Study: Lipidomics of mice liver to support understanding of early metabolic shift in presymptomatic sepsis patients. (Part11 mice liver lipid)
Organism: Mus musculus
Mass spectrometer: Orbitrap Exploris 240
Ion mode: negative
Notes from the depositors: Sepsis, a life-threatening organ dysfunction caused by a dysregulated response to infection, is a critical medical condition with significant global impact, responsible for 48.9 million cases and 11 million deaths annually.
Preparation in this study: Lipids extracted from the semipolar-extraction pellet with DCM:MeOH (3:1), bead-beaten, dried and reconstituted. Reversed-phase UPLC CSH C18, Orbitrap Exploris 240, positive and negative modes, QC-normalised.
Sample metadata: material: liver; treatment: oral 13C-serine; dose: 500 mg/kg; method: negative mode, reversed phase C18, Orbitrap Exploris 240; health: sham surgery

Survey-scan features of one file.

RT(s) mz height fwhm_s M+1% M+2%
55 209.013 7.3e5 3 - -
55 433.956 4.6e5 3 27 49
57 430.048 1.3e6 3 - -
59 612.330 5.6e6 3 35 9
59 742.288 4.3e5 3 33 12
61 235.926 6.7e5 3 - -
61 249.978 6.6e5 3 8 -
61 215.868 4.6e5 3 - -
61 219.845 4.0e5 34 - -
61 489.050 4.7e5 3 40 24
62 524.278 5.7e6 4 32 8
62 588.330 2.6e6 4 37 9
63 505.045 7.3e5 3 36 -
64 503.066 1.3e7 3 39 21
64 564.330 4.2e6 3 33 8
64 521.991 2.2e6 3 33 43
64 489.014 1.5e6 3 31 20
64 532.019 1.3e6 3 38 24
64 202.079 1.0e6 5 12 -
64 511.962 8.1e5 3 33 93
64 553.048 4.8e5 3 46 31
64 500.278 2.7e6 3 31 7
66 476.278 6.8e5 3 28 8
75 489.051 1.0e6 3 37 21
79 566.346 6.3e5 3 36 -
80 503.066 1.5e6 5 36 23
80 417.135 5.4e5 3 23 -
80 533.059 4.0e5 3 46 29
80 540.330 8.6e6 4 30 7
80 210.950 1.6e6 72 - -
80 256.955 1.5e6 72 - -
80 493.242 7.2e5 14 24 -
80 670.288 6.3e5 4 29 8
80 608.318 5.9e5 4 30 6
80 299.002 4.4e5 68 - -
80 341.049 4.1e5 73 - -
83 563.033 5.4e5 4 42 25
84 452.278 4.0e6 3 23 7
84 573.390 1.2e6 4 33 -
84 577.085 2.4e7 3 47 27
84 596.010 2.6e6 3 40 64
84 585.981 1.8e6 4 43 89
84 202.079 1.3e6 4 12 -
84 606.038 1.1e6 3 50 37
84 566.346 9.4e5 4 29 10
84 627.067 9.0e5 3 45 34
84 223.028 9.0e5 3 - -
84 993.202 6.6e5 3 84 78
84 621.092 4.5e5 3 61 30
84 976.151 4.3e5 2 73 48
84 645.072 4.1e5 4 49 37
85 239.060 1.0e6 3 - -
85 589.976 5.4e5 4 35 17
85 645.992 4.3e5 3 50 59
86 599.320 5.1e5 3 - -
89 478.294 1.6e6 4 25 7
108 473.073 1.1e6 3 30 19
114 568.362 3.4e6 4 34 7
120 651.103 2.6e7 5 56 38
120 659.999 2.6e6 5 50 96
120 202.079 2.1e6 5 11 -
120 701.086 1.0e6 3 53 40
120 1141.239 9.6e5 3 101 89
120 663.994 8.9e5 5 48 20
120 203.087 5.4e5 3 - -
120 625.104 5.2e5 3 37 20
120 719.091 5.0e5 5 54 35
120 1124.188 5.0e5 4 104 81
120 1162.163 4.8e5 3 82 55
120 720.011 4.7e5 4 40 75
120 695.110 4.1e5 5 67 43
120 480.309 5.8e6 4 29 7
120 239.060 3.7e6 3 - -
120 223.028 2.2e6 4 - -
120 313.078 1.5e6 4 28 16
120 571.111 8.6e5 3 54 73
120 581.140 6.6e5 3 50 31
120 548.297 5.3e5 4 26 -
120 610.267 4.7e5 4 37 -
120 240.059 4.5e5 4 - -
121 670.028 3.1e6 5 50 68
121 680.057 2.0e6 4 57 35
121 235.926 1.3e6 3 - -
122 327.233 1.4e6 4 27 -
128 454.134 2.4e6 6 24 61
128 490.111 7.6e5 3 23 99
128 464.163 6.5e5 5 25 39
129 445.238 5.4e6 4 21 3
129 667.533 4.1e6 3 43 11
129 304.914 1.6e6 161 - -
129 417.244 1.0e6 4 23 8
129 666.536 9.7e5 3 - -
129 495.221 6.1e5 6 29 5
129 325.184 5.1e5 4 20 -
129 311.169 4.8e5 5 15 -
129 440.889 4.4e5 31 7 -
129 421.226 4.3e5 4 30 -
132 303.233 1.2e6 3 21 -
132 567.088 7.7e5 3 44 34
140 577.085 1.4e7 3 43 27
140 585.981 2.0e6 3 42 77
140 549.090 6.6e5 4 43 66
140 589.975 6.2e5 3 39 22
141 497.093 3.3e6 4 40 55
141 596.010 2.1e6 3 41 54
141 202.079 1.8e6 4 12 -
141 575.109 1.2e6 5 47 -
141 203.087 6.0e5 3 - -
141 465.111 4.2e5 4 - -
141 461.116 1.3e7 4 38 24
141 507.121 6.7e6 5 44 27
141 811.319 6.2e5 3 54 -
141 606.038 4.4e5 4 36 32
143 440.074 4.1e5 3 - -
144 623.090 6.5e5 4 50 26
161 465.304 5.2e5 4 33 -
169 219.845 4.1e5 31 - -
174 734.018 2.6e6 5 59 94
174 203.087 6.3e5 4 - -
174 655.159 2.6e6 4 57 44
174 202.079 1.9e6 5 10 -
174 744.047 1.9e6 5 62 77
174 1289.278 7.9e5 4 117 -
174 754.075 7.6e5 5 65 41
174 793.109 4.5e5 5 62 51
174 1274.225 4.1e5 4 80 52
175 725.122 2.1e7 5 58 46
175 313.078 5.1e6 4 22 14
175 645.130 1.5e6 4 49 76
175 239.060 9.9e5 4 - -
175 775.104 6.8e5 5 64 47
175 1310.201 5.6e5 4 87 57
175 771.992 4.8e5 5 53 52
175 297.047 4.7e5 4 20 -
175 223.028 4.6e5 4 - -
175 769.128 4.4e5 5 71 50
175 387.097 4.2e5 3 29 -
179 482.166 8.3e5 4 27 57
180 473.270 5.7e5 3 22 -
186 482.166 1.4e6 7 26 65
186 518.142 6.5e5 3 33 98
188 523.252 4.5e5 6 29 10
188 723.595 4.6e6 3 45 11
188 473.270 3.4e6 5 26 5
188 722.598 1.2e6 3 - -
188 421.226 7.7e5 4 19 -
188 325.184 7.0e5 5 18 4
188 311.169 6.7e5 4 20 4
188 393.277 6.0e5 3 23 35
188 445.275 6.0e5 5 27 7
188 541.257 4.7e5 5 22 -
188 808.573 4.1e5 3 37 11
189 457.226 6.5e5 3 33 7
190 581.140 4.8e5 3 43 31
191 493.242 6.6e5 34 28 6
191 518.142 5.8e5 4 - -
194 725.123 4.4e5 8 52 33
194 681.096 4.4e5 3 52 37
195 445.084 4.0e6 3 39 23
195 670.028 1.4e6 3 46 57
195 202.079 8.0e5 4 12 -
195 571.111 7.6e5 3 55 65
195 659.999 6.6e5 3 43 95
195 680.057 4.6e5 3 46 33
196 651.103 6.5e6 3 52 38
206 725.124 6.5e5 4 55 -
207 727.099 1.1e6 4 58 49
207 521.083 6.3e5 4 45 33
224 865.502 3.6e6 4 54 19
224 202.079 3.0e6 5 9 -
224 808.037 2.6e6 5 73 102
224 818.066 2.4e6 5 75 77
224 812.033 1.3e6 5 54 20
224 828.096 8.0e5 4 82 68
224 843.147 5.2e5 5 70 37
224 799.141 2.0e7 5 67 53
224 729.177 1.1e7 4 67 48
224 313.078 5.5e6 4 20 12
224 239.060 3.8e6 4 - -
224 719.149 3.6e6 4 58 86
224 387.097 2.7e6 3 33 17
224 223.028 1.6e6 4 - -
224 1437.315 9.8e5 4 122 -
224 849.123 9.7e5 4 55 55
224 203.087 6.3e5 5 - -
224 1458.240 5.7e5 4 100 74
224 746.168 5.6e5 4 56 50
224 755.175 5.3e5 4 - -
224 240.059 5.3e5 4 - -
224 1421.261 5.0e5 3 132 94
224 756.175 4.6e5 3 45 -
224 773.143 4.6e5 5 60 31
224 868.050 4.2e5 4 69 73
224 297.047 4.1e5 4 - -
225 519.103 7.3e5 5 - -
225 520.104 5.1e5 4 41 -
225 201.071 5.0e5 4 22 -
226 725.121 9.1e5 5 59 47
235 841.502 4.1e5 4 45 16
241 595.101 6.3e5 4 57 38
243 817.502 1.2e6 4 50 15
246 799.141 5.6e5 5 - -
248 739.156 7.5e5 4 48 35
263 743.139 1.0e6 7 62 54
265 763.992 6.8e5 4 63 108
266 755.096 2.4e6 5 60 43
266 727.101 5.3e5 5 55 49
269 564.344 5.8e5 4 42 7
273 219.845 4.9e5 42 - -
284 203.087 5.8e5 5 - -
284 924.142 5.0e5 5 76 34
285 873.160 1.4e7 6 79 64
285 803.196 1.1e7 4 73 58
285 793.167 3.0e6 5 69 83
285 884.053 2.2e6 7 66 51
285 202.079 2.0e6 5 12 -
285 882.055 1.8e6 7 75 -
285 892.084 1.3e6 7 85 96
285 829.193 4.5e5 5 70 54
285 920.029 4.4e5 7 52 -
285 239.060 7.8e6 5 - -
285 223.028 3.0e6 5 - -
285 313.078 1.5e6 5 25 14
285 387.097 1.1e6 4 30 12
285 240.059 1.0e6 5 18 -
285 820.186 8.3e5 4 60 42
285 241.056 7.2e5 5 - -
285 923.142 4.9e5 6 - -
285 224.027 4.4e5 4 - -
285 902.115 4.2e5 7 87 61
291 819.518 5.9e5 5 58 16
295 789.144 1.4e6 5 77 59
295 671.100 9.9e5 5 59 48
295 743.139 9.0e5 5 72 58
295 905.113 8.0e5 5 82 73
309 695.130 1.6e6 5 56 37
311 769.502 6.0e5 5 44 -
315 824.544 1.6e6 6 58 14
316 878.032 7.3e5 5 68 85
317 743.139 5.2e6 5 72 57
317 859.104 1.9e6 5 77 66
317 857.131 1.4e6 6 71 -
317 779.115 1.2e6 5 75 92
317 202.079 9.1e5 7 14 -
318 806.134 1.0e6 5 75 58
320 806.497 1.2e6 6 62 30
320 848.544 1.0e6 7 52 18
321 898.560 6.2e5 6 60 20
324 813.174 9.9e5 5 60 50
330 925.505 4.9e5 6 54 16
331 857.518 4.7e6 6 52 16
332 743.139 1.1e6 5 68 52
332 859.106 9.4e5 5 74 59
340 874.560 5.2e6 6 55 20
340 942.547 5.9e5 7 63 22
341 883.533 2.4e6 6 56 20
341 782.497 8.0e5 6 46 22
342 760.492 1.4e6 7 48 17
343 833.518 1.4e6 7 54 16
343 824.544 1.1e6 7 51 16
345 774.529 5.0e5 7 48 15
347 848.544 5.1e5 7 65 -
349 219.845 5.1e5 77 - -
353 859.534 5.8e5 7 57 19
355 836.544 4.9e5 7 57 15
357 800.544 2.7e6 14 50 15
357 789.144 8.9e5 7 75 62
358 859.104 1.1e6 6 73 59
358 743.139 9.3e5 7 64 55
358 857.131 8.8e5 7 68 -
358 779.115 5.8e5 6 62 76
363 206.973 4.7e6 12 - -
363 786.507 3.9e6 7 53 16
363 493.242 1.1e6 9 23 5
363 221.025 8.1e5 12 7 -
363 346.018 4.6e5 9 - -
364 850.560 8.3e6 7 54 16
364 729.177 5.7e6 5 63 49
364 824.544 1.6e6 7 52 17
364 797.165 1.1e6 6 58 53
364 918.547 1.0e6 7 53 19
364 611.133 5.9e5 5 54 35
364 980.517 4.5e5 8 73 18
364 521.082 7.2e5 5 47 31
364 846.147 4.6e5 6 68 33
365 845.146 5.0e5 6 - -
366 202.079 1.5e6 11 - -
367 203.087 4.1e5 11 - -
367 966.103 2.9e6 7 87 95
367 976.133 1.6e6 6 80 80
367 960.071 1.4e6 8 45 -
368 736.492 1.2e6 7 44 15
368 895.205 7.9e5 7 83 48
368 945.203 4.7e5 7 88 -
368 904.211 4.0e5 5 62 36
368 947.178 1.5e7 7 82 72
368 877.215 1.1e7 6 83 70
368 239.060 6.1e6 5 - -
368 223.028 3.1e6 5 - -
368 313.078 2.6e6 7 22 13
368 867.186 2.6e6 7 83 96
368 894.205 8.3e5 7 - -
368 240.058 8.3e5 6 13 -
368 241.056 6.6e5 5 - -
368 997.160 6.2e5 8 90 75
368 921.181 5.0e5 5 61 47
368 224.027 4.6e5 5 - -
368 991.187 4.4e5 7 75 56
368 903.211 4.2e5 6 - -
369 958.072 2.2e6 8 70 -
369 956.074 1.9e6 8 76 -
370 745.502 4.8e5 6 46 -
371 760.492 8.7e5 7 54 18
376 341.049 4.9e5 24 - -
376 810.035 4.7e5 5 63 47
376 808.037 4.1e5 5 69 -
377 799.143 2.7e6 6 70 60
377 746.168 1.2e6 7 67 52
377 818.066 7.9e5 5 71 76
378 797.165 3.9e6 6 77 -
378 719.149 3.3e6 6 60 84
378 683.172 2.3e6 6 65 54
378 729.177 1.2e7 6 67 52
378 593.122 4.9e6 6 58 37
378 521.082 4.0e5 6 43 31
379 871.534 5.8e5 7 61 19
379 1024.505 4.4e5 8 55 -
380 826.560 1.2e7 7 55 17
380 894.547 1.5e6 7 52 16
380 956.517 7.3e5 8 57 19
380 748.492 5.0e5 7 52 22
380 816.530 4.8e5 7 54 36
380 962.534 4.6e5 8 55 20
380 817.158 4.6e5 5 80 55
380 299.002 7.1e5 13 9 -
380 812.544 5.0e5 7 46 14
383 712.492 4.5e5 7 47 17
386 219.845 4.0e5 24 - -
390 762.507 2.9e6 7 49 16
391 799.139 1.2e7 5 69 54
391 818.066 2.9e6 5 63 83
391 828.094 1.4e6 6 69 60
391 808.037 1.0e6 5 65 103
391 736.492 7.8e5 7 54 -
391 812.032 6.1e5 5 35 27
392 755.174 8.9e5 6 65 51
392 773.069 7.7e5 5 57 73
392 771.145 6.4e5 5 44 63
393 719.149 4.8e6 7 72 85
393 746.168 2.9e6 7 59 47
393 202.079 2.0e6 6 14 -
393 740.546 7.1e5 7 55 14
393 203.087 4.8e5 6 - -
393 683.172 6.9e6 5 65 48
393 639.127 2.8e6 5 57 39
394 593.122 4.3e7 5 55 41
394 797.165 4.0e6 7 64 -
394 800.544 1.7e6 7 50 15
394 729.177 6.0e5 7 75 -
394 521.082 4.5e5 6 35 -
397 788.546 6.5e5 10 54 -
397 546.189 2.4e6 7 31 93
397 547.322 1.4e6 7 31 8
397 556.218 1.0e6 5 36 66
397 550.183 7.5e5 5 33 12
397 569.195 4.3e5 7 43 73
398 591.329 1.5e6 8 34 8
398 242.943 5.6e5 277 - -
402 206.973 8.1e6 32 5 -
402 221.025 1.3e6 31 8 -
405 747.565 2.0e6 7 50 17
405 903.524 4.4e5 11 - -
405 202.079 1.6e6 9 12 -
406 817.158 5.3e5 6 - -
406 818.158 4.6e5 5 78 41
407 964.540 4.1e5 11 64 43
407 850.560 7.7e7 8 55 19
407 738.507 2.6e6 8 50 14
407 980.517 2.2e6 11 60 23
407 867.549 5.2e5 12 - -
407 909.553 4.2e5 6 - -
408 918.547 4.1e6 11 58 20
408 840.531 1.3e6 11 56 -
408 494.245 4.2e5 25 - -
408 902.522 7.1e5 12 - -
408 203.087 4.2e5 9 - -
409 934.521 4.1e5 12 78 -
410 493.242 1.4e6 26 - -
410 894.156 7.2e5 8 79 45
410 842.532 6.0e5 11 49 16
410 1048.505 8.1e5 14 73 -
410 986.534 8.0e5 13 60 -
410 893.155 7.4e5 10 - -
412 346.018 5.8e5 27 19 -
412 908.518 4.2e5 14 39 47
413 299.002 8.5e5 20 - -
418 782.637 5.7e5 8 50 12
420 876.575 1.2e7 9 58 19
420 256.955 1.8e6 24 - -
420 944.563 1.4e6 9 54 20
